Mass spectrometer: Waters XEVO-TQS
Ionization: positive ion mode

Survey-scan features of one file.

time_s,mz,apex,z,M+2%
34,518.346,7.4e7,-,-
34,518.474,7.1e7,-,-
34,534.605,6.2e7,-,-
34,555.024,3.4e7,-,-
34,555.216,3.4e7,-,-
37,515.018,1.3e8,-,-
37,515.082,1.3e8,-,-
37,515.146,1.3e8,-,-
37,515.210,1.3e8,-,-
37,514.954,1.3e8,-,-
37,515.466,1.3e8,-,-
37,515.274,1.3e8,-,-
37,515.338,1.3e8,-,-
37,515.402,1.3e8,-,-
37,570.515,9.7e6,-,-
37,570.195,9.4e6,-,-
37,528.140,9.0e6,-,-
40,460.415,9.3e6,-,-
47,570.579,7.9e6,-,-
50,359.594,7.8e6,-,-
53,584.469,1.5e7,-,-
53,628.251,1.4e7,-,-
53,606.424,1.2e7,-,-
53,562.001,1.1e7,-,-
53,584.021,1.1e7,-,-
53,539.982,1.1e7,-,-
53,628.315,1.1e7,-,-
53,474.434,1.1e7,-,-
53,628.635,1.0e7,-,-
53,540.046,1.0e7,-,-
53,583.957,1.0e7,-,-
53,606.488,9.9e6,-,-
53,711.014,9.9e6,-,-
53,474.498,9.8e6,-,-
53,562.065,9.4e6,-,-
53,570.323,9.4e6,-,-
53,583.829,9.1e6,-,-
53,606.168,9.1e6,-,-
53,628.059,8.8e6,-,-
53,570.131,8.4e6,-,-
